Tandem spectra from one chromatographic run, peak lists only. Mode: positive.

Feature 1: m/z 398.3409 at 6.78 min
#M/Z	rel_int
97.0663	8.4
98.1133	7.3
105.0707	9.6
115.9730	8.9
119.0835	8.4
131.9713	7.8
132.9921	9.5
203.1910	7.2
396.3328	14.4
398.3387	100.0

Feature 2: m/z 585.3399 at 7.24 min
#M/Z	rel_int
102.0917	12.7
123.1156	24.1
159.0620	24.2
160.0726	11.6
176.0875	13.0
202.1132	11.3
216.1235	100.0
217.1246	15.8
324.2154	12.8
585.3367	17.0

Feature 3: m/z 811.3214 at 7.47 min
#M/Z	rel_int
120.0798	2.3
256.1782	1.3
267.1162	1.3
409.1606	13.4
410.1681	2.5
425.1362	100.0
425.2464	1.2
426.1393	24.2
427.1372	11.2
428.1532	2.3

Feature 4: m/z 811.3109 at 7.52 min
#M/Z	rel_int
116.0681	6.1
130.0664	3.4
177.0992	3.6
196.0668	3.3
409.1638	11.2
410.1636	4.3
425.1357	100.0
426.1397	28.7
427.1385	19.8
591.6904	3.3

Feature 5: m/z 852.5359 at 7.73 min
#M/Z	rel_int
116.0672	88.8
121.1143	53.1
164.9305	61.2
201.1314	63.3
216.1427	56.1
223.1092	56.1
237.1215	58.2
280.8927	50.0
845.4877	56.1
850.4945	100.0

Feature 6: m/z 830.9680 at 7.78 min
#M/Z	rel_int
116.0708	57.9
120.0819	79.8
129.1008	31.7
177.1007	100.0
178.1024	22.9
205.0994	43.6
229.1532	25.5
237.1246	35.7
306.1411	21.7
404.1341	23.3

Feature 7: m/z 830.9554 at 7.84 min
#M/Z	rel_int
107.0468	13.2
116.0719	26.7
120.0807	100.0
136.0751	19.8
143.1213	15.4
177.1032	51.6
205.0925	15.7
229.1547	21.0
237.1243	27.9
288.1309	13.5

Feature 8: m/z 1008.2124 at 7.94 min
#M/Z	rel_int
187.1441	11.6
203.0577	7.5
363.2074	9.0
387.2101	7.7
410.1872	7.5
622.0338	100.0
623.0410	13.4
624.0208	7.5
666.3810	8.3
891.2328	9.3

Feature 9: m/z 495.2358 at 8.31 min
#M/Z	rel_int
107.0797	10.7
116.9880	10.7
122.0681	13.5
124.1109	14.7
160.9676	13.3
184.0693	22.0
317.9511	13.5
375.1870	15.6
409.1681	21.5
495.2341	100.0

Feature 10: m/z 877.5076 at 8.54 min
#M/Z	rel_int
96.0464	12.8
129.1043	9.4
130.0663	11.1
143.9376	10.9
168.1182	12.5
343.1175	8.8
520.3389	13.0
650.7318	11.9
717.1210	10.0
877.5041	100.0

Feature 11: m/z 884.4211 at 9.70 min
#M/Z	rel_int
85.0300	15.0
144.0692	12.0
162.0763	47.3
261.0358	17.7
288.1090	12.0
324.1252	55.7
486.1806	27.3
552.4968	100.0
553.5059	45.2
760.1855	20.0

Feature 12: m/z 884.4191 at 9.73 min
#M/Z	rel_int
162.0775	31.7
261.0386	19.2
324.1283	36.0
325.1401	16.8
486.1743	22.4
552.4929	100.0
553.5074	19.0
554.5213	18.0
598.1443	17.8
760.1828	19.0

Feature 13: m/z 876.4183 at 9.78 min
#M/Z	rel_int
162.0745	42.7
261.0398	15.7
298.2722	27.4
299.2737	13.3
324.1294	30.2
486.1839	34.3
487.1742	18.3
536.5026	100.0
537.4308	13.5
537.5038	64.6

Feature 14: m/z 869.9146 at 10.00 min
#M/Z	rel_int
115.0398	9.8
133.0490	12.7
162.0747	75.2
261.0333	16.5
262.2515	9.3
324.1277	36.1
486.1810	26.0
552.4995	100.0
553.4951	38.4
554.5034	9.9

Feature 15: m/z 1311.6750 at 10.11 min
#M/Z	rel_int
162.0765	25.7
261.0365	26.7
552.4966	100.0
553.4984	41.7
554.5033	8.8
598.1315	22.2
760.1841	9.1
1149.6312	18.4
1150.6241	13.8
1311.6829	16.1

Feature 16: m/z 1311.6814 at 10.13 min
#M/Z	rel_int
162.0758	16.4
261.0346	13.3
552.4979	100.0
553.5001	36.9
554.5035	11.6
598.1459	19.1
599.1386	6.9
760.1837	8.9
1149.6283	16.2
1311.6697	7.8

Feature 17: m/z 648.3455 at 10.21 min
#M/Z	rel_int
96.0394	12.5
98.9797	12.9
162.0749	64.3
261.0362	100.0
262.0400	21.8
280.2619	26.8
298.2722	44.6
518.4805	17.6
536.5010	99.8
537.5078	34.6

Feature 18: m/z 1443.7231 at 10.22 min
#M/Z	rel_int
144.0690	15.7
162.0762	70.5
163.0777	22.3
324.1291	63.4
456.1711	100.0
457.1725	24.7
552.4967	56.6
553.5008	19.1
892.2284	26.4
1443.7251	54.1

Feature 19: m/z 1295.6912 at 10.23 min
#M/Z	rel_int
162.0773	46.6
261.0388	29.5
536.5022	100.0
537.5000	43.3
598.1333	23.2
760.1888	12.3
761.1855	15.0
1133.6306	17.7
1134.6577	10.2
1295.6881	18.4

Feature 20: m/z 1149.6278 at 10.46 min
#M/Z	rel_int
162.0752	12.1
163.0664	3.4
261.0370	16.4
280.2617	3.5
298.2733	5.7
552.4971	100.0
553.5007	45.9
554.5090	6.7
598.1414	27.7
1149.6311	24.1

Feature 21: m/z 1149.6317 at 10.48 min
#M/Z	rel_int
162.0773	13.5
261.0355	14.1
298.2744	4.6
534.4836	4.4
552.4976	100.0
553.5040	38.0
554.5083	9.5
598.1404	13.0
599.1411	5.3
1149.6277	21.7

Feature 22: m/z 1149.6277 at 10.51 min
#M/Z	rel_int
162.0764	17.2
261.0371	18.4
298.2725	5.6
534.4913	3.3
552.4973	100.0
553.5018	41.0
554.5031	10.2
598.1366	18.5
599.1414	3.3
1149.6288	18.1

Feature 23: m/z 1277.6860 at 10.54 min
#M/Z	rel_int
162.0780	23.7
261.0386	27.1
500.4845	26.7
518.4865	100.0
519.4929	69.2
598.1370	42.4
636.5878	46.2
637.5902	32.9
760.1928	33.8
1277.6904	24.1

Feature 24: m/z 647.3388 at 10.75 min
#M/Z	rel_int
162.0755	19.5
240.0919	20.7
262.2522	100.0
263.2586	17.1
288.1075	29.2
306.1183	69.5
324.1293	26.2
350.3013	15.0
516.4762	24.9
517.4808	17.6

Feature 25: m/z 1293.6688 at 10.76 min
#M/Z	rel_int
262.2568	19.1
288.1078	36.4
306.1190	100.0
324.1283	46.9
516.4766	28.0
534.4873	51.5
742.1845	35.9
760.1833	27.7
1276.6481	21.3
1293.6847	39.9

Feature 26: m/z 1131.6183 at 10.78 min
#M/Z	rel_int
162.0788	31.0
261.0356	25.7
262.2550	29.0
516.4791	64.5
517.4813	20.0
534.4871	100.0
535.4904	46.0
598.1376	29.0
952.5392	11.2
1131.6083	24.3

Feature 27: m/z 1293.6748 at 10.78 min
#M/Z	rel_int
270.0983	17.2
288.1083	25.8
306.1182	100.0
324.1285	64.5
516.4777	29.2
534.4879	33.0
742.1760	35.2
743.1703	15.5
760.1903	35.6
1293.6798	31.5

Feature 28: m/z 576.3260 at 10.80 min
#M/Z	rel_int
109.0285	19.0
144.0663	14.7
162.0754	54.0
261.0364	100.0
264.2695	21.2
282.2812	36.1
300.2914	42.7
554.5121	51.1
555.5155	45.5
556.5230	14.2

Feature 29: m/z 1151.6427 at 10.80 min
#M/Z	rel_int
162.0760	17.3
261.0368	16.0
282.2755	4.9
300.2909	4.9
554.5133	100.0
555.5179	34.1
556.5162	9.0
598.1387	13.9
599.1501	3.5
1151.6447	15.8

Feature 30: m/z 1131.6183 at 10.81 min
#M/Z	rel_int
162.0760	25.1
261.0360	39.0
262.2540	27.7
516.4768	52.9
517.4839	25.0
534.4880	100.0
535.4928	50.7
598.1353	39.9
952.5352	14.3
1131.6276	32.7

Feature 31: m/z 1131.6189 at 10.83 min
#M/Z	rel_int
162.0749	27.2
261.0372	32.3
262.2525	29.3
516.4786	51.1
517.4827	26.7
534.4878	100.0
535.4911	47.8
598.1373	41.0
952.5467	12.3
1131.6118	31.3

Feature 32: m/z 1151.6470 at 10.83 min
#M/Z	rel_int
162.0734	21.4
261.0376	16.6
300.2863	8.1
459.0552	13.6
554.5147	100.0
555.5171	38.6
556.5132	15.1
598.1394	24.9
620.1224	19.6
1151.6400	16.2

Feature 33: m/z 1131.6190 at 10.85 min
#M/Z	rel_int
162.0757	28.4
261.0370	34.6
262.2529	32.6
516.4770	46.9
517.4787	20.4
534.4877	100.0
535.4915	38.7
598.1368	28.7
952.5347	11.5
1131.6180	21.6

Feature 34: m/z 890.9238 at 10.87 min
#M/Z	rel_int
138.0538	30.0
139.0564	11.6
168.0648	25.6
187.0758	12.8
204.0874	59.0
205.0976	12.2
366.1401	28.2
552.4979	100.0
553.5072	36.5
554.4965	12.1

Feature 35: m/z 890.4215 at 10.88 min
#M/Z	rel_int
96.0444	11.8
126.0591	14.0
138.0536	33.6
168.0670	38.0
186.0730	21.7
204.0872	58.4
299.2746	16.1
366.1403	16.3
552.4999	100.0
553.5038	57.7

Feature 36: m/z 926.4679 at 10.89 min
#M/Z	rel_int
144.0669	14.5
162.0759	34.4
288.1090	12.6
324.1299	27.5
486.1837	22.6
636.5927	100.0
637.5934	25.9
638.6121	20.7
760.1949	15.1
923.2806	12.6

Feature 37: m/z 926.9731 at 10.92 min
#M/Z	rel_int
126.0517	18.4
162.0768	44.9
259.0984	19.6
280.2685	19.1
324.1227	30.8
486.1839	32.8
618.2309	19.1
636.5909	100.0
637.5948	63.8
922.2505	21.8

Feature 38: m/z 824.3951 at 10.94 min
#M/Z	rel_int
71.0048	10.9
138.0539	22.5
168.0641	20.6
204.0901	30.9
261.0387	15.3
366.1413	22.7
367.1612	11.6
534.4772	13.4
552.5002	100.0
553.5014	33.0

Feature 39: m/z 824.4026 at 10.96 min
#M/Z	rel_int
138.0547	29.3
168.0644	25.8
186.0759	23.0
204.0869	54.4
205.0896	13.6
261.0401	16.5
366.1396	14.0
552.4990	100.0
553.5037	46.2
554.5106	14.6

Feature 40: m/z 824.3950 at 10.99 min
#M/Z	rel_int
126.0563	8.6
138.0547	54.5
144.0671	10.7
168.0653	32.3
186.0754	30.2
204.0862	46.5
261.0378	9.6
366.1385	23.2
552.4987	100.0
553.5002	49.9

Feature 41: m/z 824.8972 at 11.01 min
#M/Z	rel_int
138.0545	51.7
144.0644	10.4
168.0644	53.4
186.0755	27.1
204.0860	53.1
298.2760	13.6
366.1385	19.3
534.4791	9.9
552.4977	100.0
553.5010	62.9

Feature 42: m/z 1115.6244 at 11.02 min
#M/Z	rel_int
162.0775	21.0
261.0366	35.3
262.2511	23.3
500.4774	28.4
501.4856	24.4
518.4942	100.0
519.4960	49.5
598.1345	29.5
936.5507	10.5
1115.6245	20.3

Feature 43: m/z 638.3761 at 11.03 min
#M/Z	rel_int
147.1161	8.9
337.0266	25.8
393.0841	32.4
394.0909	11.9
469.1118	12.2
525.1762	34.4
526.1838	10.6
581.2393	100.0
582.2453	30.0
583.2416	10.3

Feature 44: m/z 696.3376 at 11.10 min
#M/Z	rel_int
111.0394	13.2
262.0157	12.7
393.1413	11.5
443.9667	12.2
525.1706	22.4
581.2432	28.4
582.2294	13.7
637.3018	41.4
638.3002	11.2
659.2900	100.0

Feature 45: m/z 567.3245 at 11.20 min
#M/Z	rel_int
126.0543	15.0
127.0946	10.1
144.0647	17.9
162.0759	25.4
261.0353	16.5
264.2683	100.0
265.2678	19.6
282.2856	17.1
518.4920	32.3
519.4950	12.0

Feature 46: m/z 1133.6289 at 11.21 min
#M/Z	rel_int
162.0743	19.8
261.0387	30.8
264.2685	47.2
518.4925	49.7
519.4943	17.6
536.5029	100.0
537.5060	40.4
598.1385	32.4
954.5630	17.2
1133.6326	37.1

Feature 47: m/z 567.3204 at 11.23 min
#M/Z	rel_int
95.0841	14.7
109.1242	15.1
162.0737	32.4
261.0345	30.3
263.2644	14.9
264.2696	100.0
265.2732	26.9
296.2720	26.5
518.4921	37.3
519.4951	19.6

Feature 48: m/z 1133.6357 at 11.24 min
#M/Z	rel_int
162.0738	62.6
261.0366	48.9
264.2661	25.4
518.4916	48.8
519.4972	26.2
536.4995	100.0
537.5057	55.1
598.1352	23.1
954.5513	13.2
1133.6279	18.3

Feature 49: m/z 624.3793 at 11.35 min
#M/Z	rel_int
331.9541	2.9
351.9607	2.9
393.9719	3.2
455.9861	4.1
475.9931	4.9
477.9871	7.4
540.0085	15.4
541.0139	4.1
558.0176	6.4
622.0298	100.0

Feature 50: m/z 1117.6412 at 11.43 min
#M/Z	rel_int
261.0382	36.3
264.2679	17.9
502.4956	15.5
502.5188	19.4
502.5343	33.6
520.5051	100.0
521.5154	45.8
598.1333	22.7
599.1367	20.1
1117.6553	20.1

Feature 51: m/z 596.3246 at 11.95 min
#M/Z	rel_int
126.0543	22.5
138.0551	100.0
144.0643	30.7
168.0663	16.6
186.0760	16.7
204.0865	25.0
280.2647	18.1
298.2747	26.7
552.4973	54.2
553.5003	25.4

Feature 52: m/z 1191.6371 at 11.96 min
#M/Z	rel_int
138.0494	11.7
168.0665	14.2
184.0724	8.6
186.0685	8.7
204.0864	27.1
534.4911	7.8
552.4962	100.0
553.5036	41.6
554.4971	10.9
555.5002	8.6

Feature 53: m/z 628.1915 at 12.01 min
#M/Z	rel_int
223.0652	75.2
225.0467	38.4
266.9993	45.6
281.0490	56.0
285.0092	51.4
299.0602	45.6
355.0707	100.0
356.0722	60.2
359.0284	35.4
371.1044	30.3

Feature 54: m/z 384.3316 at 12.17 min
#M/Z	rel_int
95.0047	7.7
146.0061	7.9
203.0522	8.6
216.1632	11.8
243.1534	7.9
273.1718	8.1
311.2890	7.5
346.2887	10.3
382.3201	8.8
384.3266	100.0

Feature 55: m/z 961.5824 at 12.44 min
#M/Z	rel_int
105.0748	4.1
189.1626	3.7
204.1786	3.9
337.2783	4.0
615.4896	5.6
681.3480	7.2
683.3615	6.9
684.3650	5.2
799.4957	4.0
961.5872	100.0

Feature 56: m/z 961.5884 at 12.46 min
#M/Z	rel_int
336.2665	6.0
337.2726	5.9
338.2698	6.5
412.3301	5.4
519.3150	6.0
616.4990	5.4
681.3587	7.6
683.3645	5.3
717.4521	6.9
961.5897	100.0

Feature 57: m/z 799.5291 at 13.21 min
#M/Z	rel_int
109.1056	5.8
115.0434	4.4
336.2729	6.0
337.2718	5.6
365.1123	4.6
519.2934	27.8
521.3055	6.2
522.3093	4.4
796.9737	5.2
799.5352	100.0

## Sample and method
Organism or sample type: Solanum tuberosum
Mass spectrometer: maXis Impact
Treatment: Fries
Material: potato tuber
Flesh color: Purple
Method: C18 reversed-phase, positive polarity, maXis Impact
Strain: All Blue
Title: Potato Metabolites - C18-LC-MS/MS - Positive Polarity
